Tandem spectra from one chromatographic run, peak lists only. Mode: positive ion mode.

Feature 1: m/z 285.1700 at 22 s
- high, > 20 %: 225.032	202.966	179.037	177.040	120.965
- mid, 5–20 %: 267.194	229.103	165.010	155.029	142.084	135.000	104.991	88.063	71.037

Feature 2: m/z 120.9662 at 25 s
- high, > 20 %: 120.967
- mid, 5–20 %: 79.992	61.068
- low, ≤ 5 %: 103.110	93.072	79.074	79.055	65.042	61.041

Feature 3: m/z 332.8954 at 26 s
- high, > 20 %: 332.895	234.917	136.940
- low, ≤ 5 %: 168.949

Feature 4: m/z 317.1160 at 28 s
- high, > 20 %: 317.115	234.916	218.943	136.940
- mid, 5–20 %: 256.983
- low, ≤ 5 %: 300.160	219.943	218.252	196.961	166.951	148.941	137.945

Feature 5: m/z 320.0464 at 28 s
- high, > 20 %: 320.044	279.040
- mid, 5–20 %: 278.956	138.938
- low, ≤ 5 %: 265.091	246.790	237.925	220.944	219.949	188.827	139.939	137.943	136.940	112.896

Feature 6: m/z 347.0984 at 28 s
- high, > 20 %: 347.099	287.077	120.966
- low, ≤ 5 %: 329.213	303.034	293.185	285.025	166.952

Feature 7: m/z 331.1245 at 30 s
- high, > 20 %: 331.123	271.102	104.993
- low, ≤ 5 %: 314.145	296.234	289.113	287.044	278.223	271.032	269.043	249.034	225.056	207.043	166.950

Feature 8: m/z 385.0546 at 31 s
- high, > 20 %: 385.054	303.049	136.939
- mid, 5–20 %: 325.032	303.097
- low, ≤ 5 %: 368.001	347.034	325.101	323.996	317.117	303.121	302.938	287.132	287.079

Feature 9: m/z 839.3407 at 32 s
- high, > 20 %: 453.166	425.135
- mid, 5–20 %: 839.340
- low, ≤ 5 %: 451.728

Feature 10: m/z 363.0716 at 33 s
- high, > 20 %: 346.017	303.051	136.940
- mid, 5–20 %: 363.073
- low, ≤ 5 %: 302.024	284.020	258.032	214.048	114.893

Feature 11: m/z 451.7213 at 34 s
- high, > 20 %: 435.181	435.164	434.302	434.172	417.165	396.114	395.105	392.077	392.061	229.002	183.047	173.215	173.076	165.032

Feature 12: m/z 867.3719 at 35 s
- high, > 20 %: 453.167
- mid, 5–20 %: 867.371	454.884	454.723	454.397	454.058
- low, ≤ 5 %: 455.065	454.251	451.730

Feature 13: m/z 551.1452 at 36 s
- high, > 20 %: 453.167
- mid, 5–20 %: 551.139
- low, ≤ 5 %: 491.121

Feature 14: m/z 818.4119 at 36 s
- high, > 20 %: 818.410	432.238	415.212	387.180
- mid, 5–20 %: 404.207	281.138	119.085
- low, ≤ 5 %: 397.201	295.117	267.123	135.080	105.070

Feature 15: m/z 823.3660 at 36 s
- high, > 20 %: 823.363	437.194	409.162
- low, ≤ 5 %: 453.170

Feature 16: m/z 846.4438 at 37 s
- high, > 20 %: 432.238	415.211
- mid, 5–20 %: 846.442	397.201	281.139	135.080	119.086
- low, ≤ 5 %: 430.866	413.895	295.118

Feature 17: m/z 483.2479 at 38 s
- high, > 20 %: 483.250	466.186	415.215	69.047
- mid, 5–20 %: 388.189	119.085
- low, ≤ 5 %: 434.157	434.134	410.114	378.101	332.130	331.131	281.139	135.079

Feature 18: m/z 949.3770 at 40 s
- high, > 20 %: 949.370	535.168	453.167
- mid, 5–20 %: 889.357	867.366
- low, ≤ 5 %: 475.147	437.191

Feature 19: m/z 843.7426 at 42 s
- high, > 20 %: 453.167	432.237	415.211
- mid, 5–20 %: 457.169	456.167	455.165	454.168	437.189	430.221	429.264	413.198	119.084
- low, ≤ 5 %: 456.183	456.146

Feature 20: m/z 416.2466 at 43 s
- high, > 20 %: 120.089	119.086
- mid, 5–20 %: 282.142	136.084	135.081
- low, ≤ 5 %: 398.204	296.121	281.139	134.068	133.065	117.070	108.089	107.086	91.055

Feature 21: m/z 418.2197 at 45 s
- high, > 20 %: 418.219	120.089	119.086
- mid, 5–20 %: 136.083	135.080	133.066	121.093
- low, ≤ 5 %: 400.217	284.147	249.113	209.118	191.106	137.088	107.085

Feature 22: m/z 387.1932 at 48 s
- high, > 20 %: 387.195	370.184	331.131	314.124	175.015
- mid, 5–20 %: 313.121	275.068
- low, ≤ 5 %: 258.062	257.058	231.079	227.047	133.065	105.071	83.050

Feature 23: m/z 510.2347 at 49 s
- high, > 20 %: 510.238	493.211	451.164	395.102
- mid, 5–20 %: 433.156	387.193	377.095	331.132
- low, ≤ 5 %: 450.159	437.149	231.078	230.244	175.015	165.031

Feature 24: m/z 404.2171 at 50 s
- high, > 20 %: 387.194	331.131
- mid, 5–20 %: 404.218	175.015
- low, ≤ 5 %: 275.070	267.123	231.077	227.046	134.069	133.065	121.065	105.070

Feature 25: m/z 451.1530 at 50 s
- high, > 20 %: 433.155	395.103	387.194	377.091	331.133
- mid, 5–20 %: 434.186	434.172	410.174	369.184	339.043	321.035	275.065	175.016	119.084

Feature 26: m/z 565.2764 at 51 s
- high, > 20 %: 565.278
- mid, 5–20 %: 509.216
- low, ≤ 5 %: 563.511	548.212	509.241	467.182	461.183	453.183	453.162	451.149	327.178	225.128	105.071	59.063

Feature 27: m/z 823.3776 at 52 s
- high, > 20 %: 823.383	455.170	453.166	437.196	409.171
- mid, 5–20 %: 454.172	439.197	438.202	408.185
- low, ≤ 5 %: 416.217	409.130	407.187	407.171	407.132

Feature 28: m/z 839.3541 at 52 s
- high, > 20 %: 839.358	455.169	454.172	453.167	425.144
- mid, 5–20 %: 424.159	423.160
- low, ≤ 5 %: 777.090	451.731	437.188	435.161	416.205	415.203	407.152

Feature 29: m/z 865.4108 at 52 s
- high, > 20 %: 865.404	453.166	451.209	451.151	437.196
- low, ≤ 5 %: 481.209	467.180	450.204	449.772	434.182	433.183

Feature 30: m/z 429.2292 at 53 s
- high, > 20 %: 429.232	369.184	133.100	119.085
- mid, 5–20 %: 313.115
- low, ≤ 5 %: 411.289	398.224	383.338	383.326	295.142	257.062	149.093	135.080	59.063

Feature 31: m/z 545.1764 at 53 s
- high, > 20 %: 489.117
- low, ≤ 5 %: 504.112	487.590	425.156	415.220	184.071	88.113

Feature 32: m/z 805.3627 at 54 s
- high, > 20 %: 805.368	437.194
- mid, 5–20 %: 391.178
- low, ≤ 5 %: 421.208	407.183

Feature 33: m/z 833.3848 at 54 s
- high, > 20 %: 833.388	437.195	419.183
- mid, 5–20 %: 435.161
- low, ≤ 5 %: 773.397	453.172	436.163	421.196	419.305	401.197

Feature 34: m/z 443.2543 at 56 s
- high, > 20 %: 443.256	59.063
- mid, 5–20 %: 119.086
- low, ≤ 5 %: 426.210	398.215	398.195	360.947	301.143	163.110	147.116	135.082	129.056	120.089

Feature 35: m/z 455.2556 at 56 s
- high, > 20 %: 455.253	59.063
- low, ≤ 5 %: 453.723

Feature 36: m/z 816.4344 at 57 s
- high, > 20 %: 816.427	432.240	415.212	402.228	385.200	251.127
- mid, 5–20 %: 281.138	133.065	119.085
- low, ≤ 5 %: 473.150	419.177	339.196	295.123	235.133

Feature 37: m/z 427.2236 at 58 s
- high, > 20 %: 410.311	119.084	59.063
- mid, 5–20 %: 410.329	409.270	363.322	344.991	284.189	284.176	283.176	215.049	133.084	133.066	89.060

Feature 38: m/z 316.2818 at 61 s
- high, > 20 %: 299.258	281.248
- mid, 5–20 %: 316.286	263.237	253.254	245.227
- low, ≤ 5 %: 235.242	123.117	109.102	97.102	95.086	83.086	81.071	57.072

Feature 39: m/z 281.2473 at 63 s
- high, > 20 %: 151.027	150.026	149.023
- mid, 5–20 %: 281.246	245.226	207.091	206.092	133.064
- low, ≤ 5 %: 263.238	253.255	205.085	135.081	111.117	107.087

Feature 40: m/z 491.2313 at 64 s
- high, > 20 %: 491.233
- mid, 5–20 %: 59.063
- low, ≤ 5 %: 489.671	474.297	456.363	446.946	432.248	432.220	427.928	403.353	219.180	213.145	184.069	119.086

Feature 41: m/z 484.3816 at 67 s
- high, > 20 %: 484.385	467.358	327.201
- mid, 5–20 %: 177.112	88.113
- low, ≤ 5 %: 467.252	449.345	431.346	413.342	397.190	379.306	316.090	133.085	89.060

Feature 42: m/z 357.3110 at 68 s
- high, > 20 %: 357.314	341.095	340.172	256.965	59.063
- mid, 5–20 %: 340.243	338.974	284.117	283.112	228.048	198.121	190.134	134.067	100.114

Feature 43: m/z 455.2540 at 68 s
- high, > 20 %: 455.253	59.062
- low, ≤ 5 %: 414.261	240.161

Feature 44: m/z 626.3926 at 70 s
- high, > 20 %: 568.339
- mid, 5–20 %: 626.394	550.330	184.073
- low, ≤ 5 %: 104.107

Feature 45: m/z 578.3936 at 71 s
- high, > 20 %: 520.340	184.073
- mid, 5–20 %: 578.394
- low, ≤ 5 %: 566.323	531.245	502.325

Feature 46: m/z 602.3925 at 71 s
- high, > 20 %: 544.340
- mid, 5–20 %: 602.395	526.329	184.073
- low, ≤ 5 %: 104.106

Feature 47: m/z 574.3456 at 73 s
- high, > 20 %: 574.348	515.275
- mid, 5–20 %: 542.326	279.158	149.024
- low, ≤ 5 %: 566.322	558.307	558.283	543.339	499.206	471.245	385.273	205.085	104.107

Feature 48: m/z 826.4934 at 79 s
- high, > 20 %: 590.320	568.336	567.327	566.320	544.337	543.328	542.321	520.334
- mid, 5–20 %: 591.323	569.342	531.238	508.251	507.252	483.251

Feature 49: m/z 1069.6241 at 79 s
- high, > 20 %: 1069.629	568.340	544.340
- low, ≤ 5 %: 567.326	550.332	543.326	542.322	526.334	184.073

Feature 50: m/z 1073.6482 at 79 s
- high, > 20 %: 1061.661	566.325	548.271	544.338	542.319	520.341
- mid, 5–20 %: 1063.691	1062.642	1039.668	568.333	558.294	546.353	543.329	521.342

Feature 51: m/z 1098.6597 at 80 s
- high, > 20 %: 1098.652	1087.666	1040.667
- mid, 5–20 %: 1086.664	1085.650	1063.675	568.341	566.319	544.337	542.321
- low, ≤ 5 %: 590.318	567.329	543.323	520.337

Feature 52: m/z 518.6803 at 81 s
- high, > 20 %: 459.246	313.273	184.074	146.981
- mid, 5–20 %: 500.309	460.251	455.187
- low, ≤ 5 %: 487.755	483.244	473.195	319.188	314.288	104.108	86.098

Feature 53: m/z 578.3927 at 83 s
- high, > 20 %: 520.340
- mid, 5–20 %: 578.393	502.329	184.073
- low, ≤ 5 %: 104.107

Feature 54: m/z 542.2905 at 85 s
- high, > 20 %: 483.249
- mid, 5–20 %: 337.274	146.982	104.108
- low, ≤ 5 %: 540.596	439.223	359.256	86.098

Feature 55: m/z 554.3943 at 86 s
- high, > 20 %: 496.341	184.073
- mid, 5–20 %: 554.392	542.323	413.270
- low, ≤ 5 %: 507.253	483.248	478.333

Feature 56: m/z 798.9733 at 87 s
- high, > 20 %: 798.979
- low, ≤ 5 %: 739.166	559.293	558.297	544.354	543.318	542.309	539.321	536.296	534.335	521.344	520.345	502.325	104.108

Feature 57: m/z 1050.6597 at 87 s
- high, > 20 %: 1050.649
- mid, 5–20 %: 1039.670	542.322	520.344
- low, ≤ 5 %: 1040.680	1038.672	1037.660	1015.687	548.275	544.338	543.330	521.338	518.332	496.332

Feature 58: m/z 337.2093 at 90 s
- high, > 20 %: 59.063
- mid, 5–20 %: 279.235	279.100
- low, ≤ 5 %: 254.066	216.958	165.155	159.116	133.062	131.089	128.063	67.063

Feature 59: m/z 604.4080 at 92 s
- high, > 20 %: 546.355
- mid, 5–20 %: 604.408	184.073
- low, ≤ 5 %: 528.346	104.107

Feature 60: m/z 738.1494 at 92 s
- high, > 20 %: 738.153
- mid, 5–20 %: 720.148
- low, ≤ 5 %: 735.805	721.152	692.134	691.103	661.117	586.136	566.088	537.059	518.334	516.055	429.079	416.034

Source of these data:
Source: Mus musculus
Time: 16 weeks of age
Strain: C57BL/6
Treatment: high-fat diet plus streptozotocin
Material: plasma
Title: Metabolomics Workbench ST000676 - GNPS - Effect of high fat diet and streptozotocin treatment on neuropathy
